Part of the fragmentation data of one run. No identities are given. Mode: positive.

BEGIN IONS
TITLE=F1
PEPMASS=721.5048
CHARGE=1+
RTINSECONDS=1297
184.112 100
622.560 23
636.363 70
661.215 46
662.923 70
663.688 39
685.445 38
702.564 30
703.502 100
704.567 39
END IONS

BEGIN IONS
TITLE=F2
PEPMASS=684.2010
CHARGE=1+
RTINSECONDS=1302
147.066 14
149.045 22
221.084 41
225.043 18
281.051 18
341.017 100
355.070 50
359.028 45
400.984 15
429.088 24
END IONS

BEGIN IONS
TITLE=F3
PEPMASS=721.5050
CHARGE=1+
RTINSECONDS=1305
118.860 12
184.073 100
257.115 10
281.938 10
328.673 11
565.697 11
626.580 10
665.261 11
667.479 20
679.721 11
END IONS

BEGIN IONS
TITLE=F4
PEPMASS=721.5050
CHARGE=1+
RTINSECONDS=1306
184.086 8
597.606 5
636.446 7
661.345 10
663.519 10
665.573 6
702.935 8
703.644 9
704.549 6
721.501 100
END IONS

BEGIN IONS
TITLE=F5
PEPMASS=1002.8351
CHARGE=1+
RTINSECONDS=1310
189.031 4
245.094 10
246.100 9
401.209 3
402.215 22
701.679 4
702.689 100
END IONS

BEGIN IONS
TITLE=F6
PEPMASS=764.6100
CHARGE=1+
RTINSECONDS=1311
184.036 100
185.004 26
186.054 8
END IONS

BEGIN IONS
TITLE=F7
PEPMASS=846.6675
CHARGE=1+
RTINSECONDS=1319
184.137 4
504.499 47
506.480 15
786.677 7
787.567 14
788.699 100
810.733 16
811.687 13
812.787 5
828.798 4
END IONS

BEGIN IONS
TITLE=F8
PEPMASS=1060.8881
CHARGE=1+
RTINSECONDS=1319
246.101 6
322.911 3
394.935 3
402.215 8
403.220 5
436.993 3
505.372 3
702.688 45
703.693 100
992.524 3
END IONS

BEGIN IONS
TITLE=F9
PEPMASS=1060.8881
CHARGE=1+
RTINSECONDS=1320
702.786 24
703.746 49
1003.802 100
END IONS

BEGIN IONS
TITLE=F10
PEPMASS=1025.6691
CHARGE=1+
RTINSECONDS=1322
189.031 4
245.094 13
323.138 6
337.310 5
367.320 21
401.208 24
667.469 100
668.473 18
723.665 5
724.669 4
END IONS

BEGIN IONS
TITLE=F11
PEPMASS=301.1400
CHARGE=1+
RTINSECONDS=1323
161.181 28
171.106 45
188.992 21
245.088 100
273.296 29
282.179 25
283.329 93
END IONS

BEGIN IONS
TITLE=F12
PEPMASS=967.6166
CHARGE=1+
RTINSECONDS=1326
184.073 2
189.031 11
241.062 5
245.094 34
301.156 4
337.310 9
367.321 36
401.208 45
667.469 100
END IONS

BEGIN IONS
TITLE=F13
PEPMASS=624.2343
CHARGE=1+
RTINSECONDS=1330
147.065 18
149.045 30
207.032 33
221.084 100
225.043 41
239.095 20
281.051 32
295.103 27
299.062 15
369.121 7
END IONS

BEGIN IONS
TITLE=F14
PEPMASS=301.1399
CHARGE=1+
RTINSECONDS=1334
105.930 4
171.176 14
184.911 3
188.937 4
225.155 9
241.203 7
242.974 6
245.117 22
255.191 9
284.292 100
END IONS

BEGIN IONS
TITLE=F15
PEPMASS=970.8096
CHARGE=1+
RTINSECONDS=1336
369.183 11
370.189 12
482.507 13
558.213 19
614.276 46
615.280 13
670.341 28
670.664 100
671.342 9
671.667 26
END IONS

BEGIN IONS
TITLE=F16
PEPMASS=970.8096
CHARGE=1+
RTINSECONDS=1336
614.353 10
670.056 42
670.678 100
913.970 7
914.752 24
END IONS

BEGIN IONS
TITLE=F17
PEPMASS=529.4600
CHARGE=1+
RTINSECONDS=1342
149.044 9
167.060 8
179.096 3
219.175 20
259.168 6
357.319 4
399.323 31
417.299 100
473.390 4
487.469 34
END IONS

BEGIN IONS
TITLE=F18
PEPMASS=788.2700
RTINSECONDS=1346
184.044 37
207.079 8
237.003 100
311.096 14
355.049 10
371.059 13
385.100 7
445.086 8
533.065 6
607.207 6
END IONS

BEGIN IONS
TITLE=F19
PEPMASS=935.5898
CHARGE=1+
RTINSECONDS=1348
181.026 8
313.120 16
369.183 26
447.287 17
557.207 25
613.269 53
614.273 9
635.443 100
636.447 20
669.331 30
END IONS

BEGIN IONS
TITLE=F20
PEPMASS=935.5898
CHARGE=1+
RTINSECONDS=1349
613.297 9
635.459 100
669.362 24
879.557 24
END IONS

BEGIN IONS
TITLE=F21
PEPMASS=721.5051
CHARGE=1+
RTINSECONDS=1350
184.144 26
469.462 34
636.320 68
661.461 42
663.667 45
665.554 26
685.491 83
702.708 30
703.519 100
704.384 66
END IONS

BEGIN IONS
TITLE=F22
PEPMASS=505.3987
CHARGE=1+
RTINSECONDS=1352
252.993 15
407.261 10
445.195 21
446.095 12
447.308 29
482.320 11
487.437 58
488.388 46
496.990 73
505.403 100
END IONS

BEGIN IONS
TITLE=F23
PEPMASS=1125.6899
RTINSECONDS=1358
843.424 3
899.554 35
955.540 80
1011.590 100
1012.424 4
1040.629 3
1067.702 41
1108.686 2
END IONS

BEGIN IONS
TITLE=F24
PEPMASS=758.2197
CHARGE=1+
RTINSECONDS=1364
147.066 25
149.045 41
221.084 45
225.043 19
281.051 100
299.062 41
341.018 72
355.070 38
359.029 31
415.037 48
END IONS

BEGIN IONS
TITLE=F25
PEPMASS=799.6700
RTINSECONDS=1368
184.052 100
547.397 3
781.657 23
END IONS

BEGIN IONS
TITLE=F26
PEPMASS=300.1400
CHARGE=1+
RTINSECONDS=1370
137.159 3
154.167 9
197.911 3
214.232 2
241.254 4
242.081 3
244.141 8
259.124 2
272.200 3
283.298 100
END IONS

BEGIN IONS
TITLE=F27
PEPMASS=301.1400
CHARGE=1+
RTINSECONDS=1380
217.051 11
227.131 12
231.155 12
240.291 100
241.278 9
241.949 8
245.069 33
255.210 7
266.289 7
284.290 8
END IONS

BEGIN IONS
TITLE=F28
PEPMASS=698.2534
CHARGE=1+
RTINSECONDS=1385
147.066 21
149.045 36
207.033 30
221.084 100
225.043 43
239.095 21
281.051 45
295.103 32
299.062 19
369.122 14
END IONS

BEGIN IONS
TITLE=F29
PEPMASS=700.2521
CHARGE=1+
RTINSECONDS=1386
147.066 28
149.045 42
207.032 31
221.084 100
222.085 27
223.081 29
225.043 46
281.051 35
283.048 20
295.103 24
END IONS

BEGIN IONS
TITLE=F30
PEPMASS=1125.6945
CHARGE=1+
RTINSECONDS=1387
503.447 8
772.372 9
829.746 8
835.757 8
1024.792 8
1067.539 99
1089.570 13
1107.607 19
1108.901 9
1125.697 100
END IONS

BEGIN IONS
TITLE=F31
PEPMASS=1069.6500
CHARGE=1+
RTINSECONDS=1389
788.334 8
789.339 11
843.393 4
844.397 35
845.400 60
900.460 35
901.462 84
956.522 25
957.525 100
1013.587 21
END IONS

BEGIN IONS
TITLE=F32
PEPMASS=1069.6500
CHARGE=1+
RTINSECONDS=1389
956.579 5
957.539 15
1012.877 20
1013.609 100
1014.601 3
END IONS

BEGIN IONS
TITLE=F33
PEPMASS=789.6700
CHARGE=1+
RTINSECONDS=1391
184.064 100
185.031 27
186.036 8
732.255 3
733.317 17
771.669 26
END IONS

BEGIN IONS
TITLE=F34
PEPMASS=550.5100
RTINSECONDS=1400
420.389 2
421.389 5
475.576 7
476.505 38
477.410 100
531.721 2
533.298 36
END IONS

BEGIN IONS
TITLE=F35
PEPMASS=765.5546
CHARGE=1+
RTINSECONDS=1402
163.015 4
260.992 100
465.173 2
END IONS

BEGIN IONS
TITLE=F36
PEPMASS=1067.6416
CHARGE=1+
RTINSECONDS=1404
843.392 3
899.456 21
955.518 100
1011.581 13
END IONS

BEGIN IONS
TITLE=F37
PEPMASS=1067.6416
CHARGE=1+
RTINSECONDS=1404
955.571 14
956.530 11
1011.749 100
1012.515 50
END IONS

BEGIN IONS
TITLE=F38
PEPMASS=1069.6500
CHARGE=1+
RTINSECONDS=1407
845.398 3
900.459 8
901.462 20
956.522 27
957.525 100
1013.587 13
END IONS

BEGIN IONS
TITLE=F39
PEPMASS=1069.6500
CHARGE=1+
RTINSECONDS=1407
956.661 4
957.630 14
1012.957 26
1013.655 100
1014.542 3
END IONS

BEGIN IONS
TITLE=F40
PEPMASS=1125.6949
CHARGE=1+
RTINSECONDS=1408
772.713 29
838.014 8
861.786 16
1051.684 10
1065.758 22
1067.737 100
1089.707 12
1098.388 9
1107.083 20
1107.985 10
END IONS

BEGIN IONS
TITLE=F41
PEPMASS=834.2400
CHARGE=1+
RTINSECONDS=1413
125.000 5
149.045 9
184.073 100
221.084 17
281.051 13
283.048 7
341.017 6
355.070 18
356.070 11
357.067 13
END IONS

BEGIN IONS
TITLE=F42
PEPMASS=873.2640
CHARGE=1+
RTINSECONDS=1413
141.052 29
184.074 100
193.794 22
201.875 21
269.147 47
501.006 21
614.908 26
798.663 95
826.606 67
END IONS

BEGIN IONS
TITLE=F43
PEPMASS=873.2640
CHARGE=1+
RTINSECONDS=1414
710.569 41
787.547 30
798.760 65
812.653 49
813.585 100
814.590 73
815.579 60
837.453 38
854.731 49
855.626 74
END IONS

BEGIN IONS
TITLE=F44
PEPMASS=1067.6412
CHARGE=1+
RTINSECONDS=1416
805.413 4
843.391 4
861.473 4
899.456 21
955.518 100
1011.580 78
1067.637 48
END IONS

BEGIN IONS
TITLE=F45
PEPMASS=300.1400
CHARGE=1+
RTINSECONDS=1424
137.182 18
162.064 6
168.180 22
186.101 23
213.222 9
244.286 9
245.093 43
258.202 50
282.334 100
283.196 68
END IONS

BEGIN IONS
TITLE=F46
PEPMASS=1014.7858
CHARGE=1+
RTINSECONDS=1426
282.229 100
310.274 22
374.146 12
402.164 8
731.567 15
732.590 30
733.517 20
759.524 23
760.551 64
761.569 20
END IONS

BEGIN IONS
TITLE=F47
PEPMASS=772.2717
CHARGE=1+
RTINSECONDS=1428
147.066 20
149.045 32
207.032 27
221.084 100
225.043 38
239.095 19
281.051 42
295.103 26
299.062 17
355.070 10
END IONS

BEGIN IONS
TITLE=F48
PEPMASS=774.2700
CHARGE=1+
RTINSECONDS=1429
147.065 27
149.045 40
207.032 29
221.084 100
222.085 24
223.081 26
225.043 40
239.095 19
281.051 33
295.103 20
END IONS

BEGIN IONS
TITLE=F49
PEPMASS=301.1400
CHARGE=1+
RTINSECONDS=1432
179.098 1
189.125 1
198.134 1
240.240 15
240.863 1
243.087 1
245.182 4
259.191 1
283.166 4
301.144 100
END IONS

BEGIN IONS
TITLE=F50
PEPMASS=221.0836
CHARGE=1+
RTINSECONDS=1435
57.025 4
73.101 8
161.011 26
162.039 10
165.061 100
177.201 5
179.127 7
193.128 15
203.167 48
209.094 8
END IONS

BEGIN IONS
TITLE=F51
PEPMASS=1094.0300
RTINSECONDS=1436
467.310 4
651.654 13
747.663 4
748.699 19
749.593 38
750.711 8
1035.851 100
1036.765 10
1075.064 7
1075.984 9
END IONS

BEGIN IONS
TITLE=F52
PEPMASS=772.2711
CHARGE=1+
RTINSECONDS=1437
147.066 20
149.045 32
207.032 28
221.084 100
225.043 37
239.095 19
281.051 42
295.103 24
299.062 17
369.122 10
END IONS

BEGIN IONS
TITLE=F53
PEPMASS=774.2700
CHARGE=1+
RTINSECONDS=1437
147.065 24
149.045 38
207.032 30
221.084 100
222.084 17
223.080 24
225.043 36
239.094 21
281.051 29
295.102 18
END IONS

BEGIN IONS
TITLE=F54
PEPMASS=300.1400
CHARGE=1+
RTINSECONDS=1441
84.112 9
116.145 11
177.113 9
193.802 5
202.200 15
240.183 40
242.280 24
243.263 11
264.059 14
282.710 100
END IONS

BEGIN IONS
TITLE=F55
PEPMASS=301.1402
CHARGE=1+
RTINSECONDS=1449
154.093 5
170.924 10
211.116 6
240.201 100
245.065 37
258.196 6
282.226 8
283.167 30
285.347 5
END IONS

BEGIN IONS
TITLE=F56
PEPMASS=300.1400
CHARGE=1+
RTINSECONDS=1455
171.184 16
215.199 13
225.080 10
232.231 34
240.007 13
243.112 10
258.243 16
259.037 9
282.260 100
283.318 61
END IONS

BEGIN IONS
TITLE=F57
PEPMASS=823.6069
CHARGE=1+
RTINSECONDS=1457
100.122 43
133.178 37
265.274 100
267.147 40
515.814 37
END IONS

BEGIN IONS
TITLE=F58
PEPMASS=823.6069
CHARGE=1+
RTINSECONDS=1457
265.260 29
641.774 64
642.700 100
643.692 26
660.602 35
679.914 27
764.757 62
780.802 25
804.842 33
805.773 77
END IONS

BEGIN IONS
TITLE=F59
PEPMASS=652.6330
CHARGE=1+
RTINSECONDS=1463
337.240 30
367.368 15
368.356 16
385.220 10
584.088 11
594.667 39
616.514 15
617.424 24
634.416 59
635.440 100
END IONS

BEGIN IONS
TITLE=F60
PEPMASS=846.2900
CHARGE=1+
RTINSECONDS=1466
147.065 20
149.045 34
207.032 28
221.084 100
225.043 37
239.095 21
281.051 38
295.103 21
299.061 15
355.069 7
END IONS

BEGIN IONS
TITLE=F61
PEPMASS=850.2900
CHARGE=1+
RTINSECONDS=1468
147.065 30
149.045 45
207.032 38
221.084 100
222.085 42
223.081 62
225.043 49
227.039 26
281.051 34
283.048 31
END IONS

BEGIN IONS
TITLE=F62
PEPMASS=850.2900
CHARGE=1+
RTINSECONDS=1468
221.036 86
222.127 56
223.048 53
295.050 61
296.059 46
297.009 72
369.069 57
370.070 50
371.131 100
833.098 78
END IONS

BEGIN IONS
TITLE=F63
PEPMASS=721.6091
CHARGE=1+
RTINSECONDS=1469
217.086 13
351.303 32
352.219 2
469.349 100
470.227 9
602.912 10
603.601 93
604.481 12
703.610 3
END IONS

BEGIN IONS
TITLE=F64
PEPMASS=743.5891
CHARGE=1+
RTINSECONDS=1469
159.063 1
221.019 1
221.048 1
237.043 1
239.029 2
491.311 17
492.314 4
625.530 2
626.533 1
743.592 100
END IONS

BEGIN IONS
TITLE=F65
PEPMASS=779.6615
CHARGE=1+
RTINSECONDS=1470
98.984 100
133.029 14
558.822 15
617.202 17
641.584 16
END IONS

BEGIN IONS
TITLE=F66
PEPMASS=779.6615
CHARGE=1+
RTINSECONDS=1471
491.179 3
527.312 2
721.517 100
744.525 53
747.686 2
761.462 11
762.598 13
END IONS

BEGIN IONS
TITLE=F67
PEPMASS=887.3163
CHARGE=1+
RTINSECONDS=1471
184.073 7
235.980 3
310.206 3
539.701 3
770.313 3
796.573 9
797.566 5
852.578 5
868.615 100
869.615 76
END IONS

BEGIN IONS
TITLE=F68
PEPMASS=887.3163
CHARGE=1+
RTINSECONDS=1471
518.288 6
796.556 6
797.669 5
826.810 5
827.704 13
828.730 11
829.652 7
851.698 7
868.727 89
869.692 100
END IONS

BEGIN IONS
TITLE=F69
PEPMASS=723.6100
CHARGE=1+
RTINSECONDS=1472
217.033 10
351.256 18
352.253 16
469.402 48
470.348 59
471.325 8
603.574 20
604.563 100
605.532 16
704.585 3
END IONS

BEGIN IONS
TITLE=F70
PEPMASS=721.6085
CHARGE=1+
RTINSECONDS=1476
217.054 9
351.251 27
469.348 83
602.270 2
603.555 100
703.611 2
END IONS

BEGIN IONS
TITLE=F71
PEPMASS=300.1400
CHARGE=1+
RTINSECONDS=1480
200.202 12
225.179 18
226.124 14
239.956 17
245.147 21
256.820 21
265.153 55
270.115 11
282.131 64
283.266 100
END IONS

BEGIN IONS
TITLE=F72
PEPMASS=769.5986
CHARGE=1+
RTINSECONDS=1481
468.341 56
496.377 51
580.638 30
607.406 25
709.438 65
711.503 79
713.591 77
733.552 36
751.679 100
761.392 25
END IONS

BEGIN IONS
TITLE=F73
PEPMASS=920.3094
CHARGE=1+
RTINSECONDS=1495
147.066 21
149.045 34
207.032 32
221.084 100
225.043 44
239.095 19
281.051 46
295.103 21
299.062 18
355.070 11
END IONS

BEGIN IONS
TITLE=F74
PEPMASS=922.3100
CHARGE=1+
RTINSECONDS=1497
147.066 24
149.045 42
207.032 35
221.084 100
222.085 25
223.081 19
225.043 47
239.095 20
281.051 40
299.062 17
END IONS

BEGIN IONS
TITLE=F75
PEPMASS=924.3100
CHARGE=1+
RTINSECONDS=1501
147.066 29
149.045 44
184.073 31
207.032 32
221.084 100
222.085 38
223.081 47
225.043 46
281.051 34
283.048 29
END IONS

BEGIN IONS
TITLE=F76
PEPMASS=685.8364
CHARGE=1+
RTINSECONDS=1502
114.066 4
133.083 3
342.337 5
343.342 1
366.348 2
385.365 53
386.368 5
685.839 100
END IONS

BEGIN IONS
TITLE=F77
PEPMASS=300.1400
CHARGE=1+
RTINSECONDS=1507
90.010 34
97.040 3
168.090 5
170.866 3
240.168 3
245.252 9
257.903 6
281.088 4
283.268 22
300.143 100
END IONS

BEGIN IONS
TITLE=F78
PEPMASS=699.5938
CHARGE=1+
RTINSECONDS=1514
269.249 6
357.245 47
375.247 14
385.278 3
429.262 100
680.669 5
681.534 48
END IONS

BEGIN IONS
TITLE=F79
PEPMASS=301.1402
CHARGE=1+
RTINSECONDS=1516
171.003 1
185.223 1
227.049 2
240.257 14
241.035 3
245.065 3
260.083 2
283.329 7
284.212 1
301.138 100
END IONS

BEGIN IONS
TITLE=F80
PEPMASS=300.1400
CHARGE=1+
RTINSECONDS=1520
149.132 9
165.129 25
180.178 13
202.228 21
240.155 59
240.830 10
245.200 30
259.034 19
263.046 31
283.260 100
END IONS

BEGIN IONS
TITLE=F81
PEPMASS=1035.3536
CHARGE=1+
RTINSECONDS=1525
104.999 48
226.949 68
242.945 61
245.787 52
369.216 49
609.558 49
781.725 48
985.487 53
986.786 100
1018.624 57
END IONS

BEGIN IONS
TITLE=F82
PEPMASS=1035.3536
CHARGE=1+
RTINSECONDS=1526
951.782 18
975.837 15
986.893 24
999.768 15
1000.771 17
1002.872 100
1003.826 34
1017.870 25
1018.821 53
1019.765 37
END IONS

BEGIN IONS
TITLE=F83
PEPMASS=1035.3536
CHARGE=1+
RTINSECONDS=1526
224.952 45
225.952 25
226.950 23
240.948 44
242.947 30
244.957 24
478.236 29
479.234 20
497.248 21
985.778 100
END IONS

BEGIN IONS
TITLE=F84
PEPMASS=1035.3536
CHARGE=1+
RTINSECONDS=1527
950.813 7
985.854 24
986.885 9
998.727 6
999.716 8
1001.789 100
1002.847 28
1017.109 7
1017.860 25
1018.731 10
END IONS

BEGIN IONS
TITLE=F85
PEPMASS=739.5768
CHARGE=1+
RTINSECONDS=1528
319.109 15
375.172 100
431.234 23
END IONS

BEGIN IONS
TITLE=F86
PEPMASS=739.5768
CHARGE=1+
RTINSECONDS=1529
375.161 21
431.193 63
487.286 100
683.525 12
END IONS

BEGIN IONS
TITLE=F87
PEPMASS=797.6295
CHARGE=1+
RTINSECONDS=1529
156.138 49
355.072 31
365.394 34
375.173 44
431.244 34
491.466 28
720.975 29
733.872 30
742.866 30
746.507 100
END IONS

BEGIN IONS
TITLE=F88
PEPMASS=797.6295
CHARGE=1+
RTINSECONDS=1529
737.222 5
739.020 9
739.855 11
748.643 19
762.763 8
764.577 100
779.087 13
779.931 10
780.746 31
787.398 8
END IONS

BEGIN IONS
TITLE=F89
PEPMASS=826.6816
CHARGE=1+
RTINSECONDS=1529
96.863 58
154.853 53
242.295 56
366.218 50
375.171 100
431.233 64
521.278 54
629.746 55
666.497 54
771.069 50
END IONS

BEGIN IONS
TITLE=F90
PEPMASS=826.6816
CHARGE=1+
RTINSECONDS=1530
525.450 12
553.463 13
663.665 19
739.619 26
747.810 5
768.877 6
770.737 4
808.909 20
809.656 6
826.672 100
END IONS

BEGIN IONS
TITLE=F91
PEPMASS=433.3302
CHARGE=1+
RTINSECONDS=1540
85.105 43
99.079 21
127.084 80
141.084 86
148.965 25
275.113 94
289.092 100
293.192 29
307.144 21
416.276 17
END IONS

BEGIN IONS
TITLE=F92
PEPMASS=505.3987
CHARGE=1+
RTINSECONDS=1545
252.990 73
267.331 15
268.921 14
445.338 23
447.182 21
487.500 70
488.372 49
496.794 19
497.441 10
505.403 100
END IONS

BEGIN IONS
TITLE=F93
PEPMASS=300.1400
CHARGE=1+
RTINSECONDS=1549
108.149 6
171.003 19
224.983 10
241.286 7
246.171 20
258.067 18
264.296 17
268.288 13
282.327 100
283.326 66
END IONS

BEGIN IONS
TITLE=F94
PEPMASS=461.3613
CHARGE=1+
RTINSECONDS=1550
83.084 8
99.095 45
141.112 83
149.055 13
155.113 61
289.071 100
303.153 79
307.149 33
321.171 32
443.327 11
END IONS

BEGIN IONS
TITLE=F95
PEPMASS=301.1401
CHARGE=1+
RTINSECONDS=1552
301.145 100
301.200 1
301.217 1
301.248 1
END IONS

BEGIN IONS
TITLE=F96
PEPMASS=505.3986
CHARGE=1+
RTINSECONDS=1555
206.048 5
253.093 25
393.196 16
445.212 7
447.259 8
449.258 100
487.465 29
488.363 22
496.770 21
497.527 12
END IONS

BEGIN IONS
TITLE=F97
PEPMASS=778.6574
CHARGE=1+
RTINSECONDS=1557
718.644 3
731.576 6
743.556 100
760.628 14
761.551 33
762.269 3
END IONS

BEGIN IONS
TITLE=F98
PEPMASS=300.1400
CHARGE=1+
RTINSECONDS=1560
109.112 6
126.085 14
240.049 52
241.208 55
245.092 75
254.300 9
258.168 59
282.315 36
283.169 100
END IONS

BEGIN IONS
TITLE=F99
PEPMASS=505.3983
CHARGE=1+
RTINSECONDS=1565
253.066 100
269.145 26
281.084 26
389.056 14
445.252 32
447.395 33
449.151 52
487.407 77
488.252 98
497.257 55
END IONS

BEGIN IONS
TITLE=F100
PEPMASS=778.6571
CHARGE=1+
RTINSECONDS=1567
392.379 5
507.476 5
547.673 2
646.623 2
731.679 6
743.600 100
760.711 18
761.648 32
END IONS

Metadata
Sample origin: Homo sapiens
Mass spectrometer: LTQ Velos ETD
This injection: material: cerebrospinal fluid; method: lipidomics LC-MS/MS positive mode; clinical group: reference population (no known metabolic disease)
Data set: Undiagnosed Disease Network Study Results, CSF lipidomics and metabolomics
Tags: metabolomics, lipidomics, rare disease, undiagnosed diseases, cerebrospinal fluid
